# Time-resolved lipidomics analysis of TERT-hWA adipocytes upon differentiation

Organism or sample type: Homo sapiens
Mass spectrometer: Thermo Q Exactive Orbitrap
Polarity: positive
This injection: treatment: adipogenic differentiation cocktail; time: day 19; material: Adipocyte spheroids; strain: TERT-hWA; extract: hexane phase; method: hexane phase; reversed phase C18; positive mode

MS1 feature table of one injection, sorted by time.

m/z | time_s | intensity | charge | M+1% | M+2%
336.2020 | 1947 | 4.0e4 | - | - | -
393.2981 | 1949 | 2.7e5 | - | - | -
505.8637 | 1949 | 1.4e5 | - | - | -
614.8193 | 1949 | 1.3e5 | - | - | -
534.8634 | 1949 | 1.2e5 | - | - | -
548.8290 | 1949 | 1.2e5 | - | - | -
641.8384 | 1949 | 1.0e5 | - | - | -
682.8069 | 1949 | 1.0e5 | - | - | -
602.8506 | 1949 | 9.0e4 | - | - | -
425.9069 | 1949 | 7.6e4 | - | - | -
357.9193 | 1949 | 7.5e4 | - | - | -
670.8382 | 1949 | 7.3e4 | - | - | -
432.2811 | 1949 | 5.5e4 | - | - | -
309.1676 | 1949 | 5.4e4 | - | - | -
886.7679 | 1949 | 4.3e4 | - | - | -
286.9075 | 1952 | 1.0e5 | - | - | -
709.8258 | 1952 | 8.8e4 | - | - | -
430.2441 | 1952 | 8.4e4 | - | - | -
362.7593 | 1952 | 6.5e4 | - | - | -
738.8256 | 1952 | 5.4e4 | - | - | -
402.3581 | 1952 | 5.2e4 | - | - | -
515.8925 | 1955 | 3.0e5 | - | - | -
828.8104 | 1955 | 2.9e5 | - | - | -
354.8948 | 1955 | 2.8e5 | - | - | -
896.7973 | 1955 | 2.7e5 | - | - | -
311.9294 | 1955 | 2.5e5 | - | - | -
583.8799 | 1955 | 2.5e5 | - | - | -
259.1519 | 1955 | 2.4e5 | - | - | -
558.8576 | 1955 | 2.3e5 | - | - | -
365.1059 | 1955 | 2.1e5 | - | - | -
626.8457 | 1955 | 2.0e5 | - | - | -
651.8680 | 1955 | 1.8e5 | - | - | -
663.8562 | 1955 | 1.7e5 | - | - | -
680.8671 | 1955 | 1.7e5 | - | - | -
748.8548 | 1955 | 1.5e5 | - | - | -
277.9105 | 1955 | 1.5e5 | - | - | -
694.8327 | 1955 | 1.5e5 | - | - | -
787.8413 | 1955 | 1.4e5 | - | - | -
629.8640 | 1955 | 1.3e5 | - | - | -
261.1101 | 1955 | 1.2e5 | - | - | -
830.8089 | 1955 | 1.1e5 | - | - | -
304.3002 | 1955 | 9.8e4 | - | - | -
311.2564 | 1955 | 9.7e4 | - | - | -
301.1623 | 1955 | 8.6e4 | - | - | -
355.2820 | 1955 | 8.0e4 | - | - | -
271.1893 | 1955 | 6.9e4 | - | - | -
269.0746 | 1955 | 6.3e4 | - | - | -
317.1940 | 1955 | 6.2e4 | - | - | -
429.3196 | 1955 | 6.0e4 | - | - | -
256.0795 | 1955 | 5.6e4 | - | - | -
737.3602 | 1957 | 2.9e5 | - | - | -
833.8248 | 1957 | 2.8e5 | - | - | -
907.3287 | 1957 | 2.7e5 | 2 | 140 | -
284.3315 | 1957 | 2.5e5 | - | - | -
270.9781 | 1957 | 2.4e5 | - | - | -
901.8127 | 1957 | 2.4e5 | - | - | -
867.8197 | 1957 | 2.2e5 | - | - | -
969.8000 | 1957 | 2.2e5 | - | - | -
669.3726 | 1957 | 2.2e5 | - | - | -
941.3222 | 1957 | 2.2e5 | - | - | -
467.3023 | 1957 | 2.0e5 | - | - | -
697.8505 | 1957 | 1.9e5 | - | - | -
612.8795 | 1957 | 1.9e5 | - | - | -
257.1362 | 1957 | 1.9e5 | - | - | -
423.2757 | 1957 | 1.8e5 | - | - | -
445.2890 | 1957 | 1.7e5 | - | - | -
935.8063 | 1957 | 1.7e5 | - | - | -
964.7847 | 1957 | 1.6e5 | - | - | -
719.8549 | 1957 | 1.5e5 | - | - | -
413.8855 | 1957 | 1.5e5 | - | - | -
762.8207 | 1957 | 1.4e5 | - | - | -
315.1783 | 1957 | 1.4e5 | - | - | -
474.9409 | 1957 | 1.3e5 | - | - | -
881.3248 | 1957 | 1.3e5 | - | - | -
1037.7858 | 1957 | 1.3e5 | - | - | -
345.8980 | 1957 | 1.3e5 | - | - | -
359.2408 | 1957 | 1.3e5 | - | - | -
1032.7722 | 1957 | 1.2e5 | - | - | -
813.3384 | 1957 | 1.1e5 | - | - | -
542.9286 | 1957 | 1.1e5 | - | - | -
481.8733 | 1957 | 1.1e5 | - | - | -
406.9534 | 1957 | 1.1e5 | - | - | -
328.1143 | 1957 | 1.1e5 | - | - | -
261.1312 | 1957 | 9.8e4 | - | - | -
488.9563 | 1957 | 9.5e4 | - | - | -
816.8425 | 1957 | 9.5e4 | - | - | -
1100.7565 | 1957 | 9.4e4 | - | - | -
711.3568 | 1957 | 9.3e4 | - | - | -
271.1527 | 1957 | 9.0e4 | - | - | -
759.8534 | 1957 | 7.7e4 | - | - | -
884.8314 | 1957 | 7.5e4 | - | - | -
385.2925 | 1957 | 7.4e4 | - | - | -
1168.7464 | 1957 | 7.2e4 | - | - | -
610.9155 | 1957 | 7.0e4 | - | - | -
368.4254 | 1957 | 6.9e4 | - | - | -
827.8411 | 1957 | 6.6e4 | - | - | -
556.9442 | 1957 | 6.4e4 | - | - | -
678.9034 | 1957 | 6.4e4 | - | - | -
287.1471 | 1957 | 6.3e4 | - | - | -
966.7854 | 1957 | 4.8e4 | - | - | -
812.8325 | 1960 | 2.9e5 | - | - | -
504.8592 | 1960 | 2.9e5 | - | - | -
324.2174 | 1960 | 2.9e5 | - | - | -
839.3411 | 1960 | 2.7e5 | - | - | -
846.8263 | 1960 | 2.7e5 | - | - | -
786.8261 | 1960 | 2.7e5 | - | - | -
351.0997 | 1960 | 2.6e5 | - | - | -
718.8386 | 1960 | 2.6e5 | - | - | -
880.8207 | 1960 | 2.5e5 | - | - | -
914.8147 | 1960 | 2.5e5 | - | - | -
703.3662 | 1960 | 2.3e5 | - | - | -
572.8469 | 1960 | 2.1e5 | - | - | -
640.8343 | 1960 | 2.1e5 | - | - | -
317.1152 | 1960 | 2.0e5 | - | - | -
854.8136 | 1960 | 2.0e5 | 1 | 55 | -
744.8452 | 1960 | 1.9e5 | 2 | 47 | -
948.8082 | 1960 | 1.8e5 | - | - | -
922.8015 | 1960 | 1.7e5 | - | - | -
708.8211 | 1960 | 1.6e5 | - | - | -
676.8576 | 1960 | 1.5e5 | - | - | -
909.8017 | 1960 | 1.5e5 | - | - | -
776.8075 | 1960 | 1.5e5 | - | - | -
635.3787 | 1960 | 1.4e5 | - | - | -
807.8215 | 1960 | 1.3e5 | - | - | -
847.3319 | 1960 | 1.2e5 | - | - | -
264.9287 | 1960 | 1.2e5 | - | - | -
739.8354 | 1960 | 1.2e5 | - | - | -
468.8914 | 1960 | 1.1e5 | - | - | -
358.2510 | 1960 | 1.0e5 | - | - | -
255.9783 | 1960 | 1.0e5 | - | - | -
459.9412 | 1960 | 9.3e4 | - | - | -
1050.7912 | 1960 | 9.1e4 | - | - | -
1058.7759 | 1960 | 8.8e4 | - | - | -
875.8092 | 1960 | 8.8e4 | 2 | 95 | -
331.2100 | 1960 | 8.5e4 | - | - | -
671.8480 | 1960 | 8.4e4 | - | - | -
536.8789 | 1960 | 7.6e4 | - | - | -
533.3418 | 1960 | 7.5e4 | - | - | -
1045.7788 | 1960 | 6.6e4 | - | - | -
332.9160 | 1960 | 6.5e4 | - | - | -
642.8646 | 1960 | 6.4e4 | - | - | -
980.7685 | 1960 | 5.8e4 | - | - | -
271.0332 | 1963 | 2.2e5 | - | - | -
778.8393 | 1963 | 1.7e5 | 2 | 84 | -
990.7890 | 1963 | 1.1e5 | - | - | -
943.7972 | 1963 | 9.2e4 | 1 | 45 | -
912.7824 | 1963 | 8.6e4 | - | - | -
977.7913 | 1963 | 7.2e4 | - | - | -
269.1977 | 1963 | 5.6e4 | - | - | -
276.1920 | 1963 | 5.1e4 | - | - | -
283.2133 | 1966 | 6.2e4 | - | - | -
285.0489 | 1966 | 3.8e4 | - | - | -
986.7706 | 1968 | 2.7e4 | - | - | -
416.2141 | 1968 | 1.7e4 | - | - | -
578.8457 | 1971 | 7.4e4 | - | - | -
355.0121 | 1971 | 6.7e4 | - | - | -
646.8331 | 1971 | 5.5e4 | - | - | -
357.0088 | 1971 | 4.5e4 | - | - | -
714.8206 | 1971 | 4.4e4 | - | - | -
782.8088 | 1971 | 4.0e4 | - | - | -
252.1600 | 1971 | 3.5e4 | - | - | -
850.7961 | 1971 | 3.1e4 | - | - | -
376.8782 | 1971 | 2.9e4 | - | - | -
648.8281 | 1971 | 2.2e4 | - | - | -
900.8103 | 1971 | 1.9e4 | - | - | -
613.8844 | 1971 | 1.9e4 | - | - | -
1088.7974 | 1971 | 1.8e4 | - | - | -
376.9942 | 1971 | 1.6e4 | - | - | -
749.8591 | 1971 | 1.5e4 | - | - | -
442.8706 | 1974 | 9.7e4 | - | - | -
306.8953 | 1974 | 9.7e4 | - | - | -
374.8828 | 1974 | 7.9e4 | - | - | -
510.8583 | 1974 | 7.6e4 | - | - | -
308.8907 | 1974 | 4.1e4 | - | - | -
444.8658 | 1974 | 3.4e4 | - | - | -
512.8535 | 1974 | 2.9e4 | - | - | -
359.0076 | 1974 | 2.7e4 | - | - | -
576.8460 | 1974 | 2.7e4 | - | - | -
545.8969 | 1974 | 2.3e4 | - | - | -
764.8340 | 1974 | 2.2e4 | - | - | -
580.8407 | 1974 | 2.2e4 | - | - | -
724.7959 | 1974 | 1.9e4 | - | - | -
712.8211 | 1974 | 1.8e4 | - | - | -
355.2872 | 1976 | 2.7e4 | - | - | -
520.8333 | 1976 | 2.7e4 | - | - | -
409.9217 | 1976 | 2.3e4 | - | - | -
644.8336 | 1976 | 2.1e4 | - | - | -
303.8979 | 1976 | 2.0e4 | - | - | -
439.8736 | 1976 | 2.0e4 | - | - | -
832.8229 | 1976 | 1.9e4 | - | - | -
822.8001 | 1976 | 1.7e4 | - | - | -
342.9296 | 1976 | 1.6e4 | - | - | -
507.8612 | 1976 | 1.6e4 | - | - | -
534.8668 | 1976 | 1.5e4 | - | - | -
614.8817 | 1976 | 1.5e4 | - | - | -
630.8062 | 1976 | 1.5e4 | - | - | -
466.8792 | 1976 | 1.3e4 | - | - | -
348.9503 | 1976 | 1.2e4 | - | - | -
272.9451 | 1979 | 1.4e5 | 1 | 12 | 15
628.8598 | 1979 | 3.9e4 | - | - | -
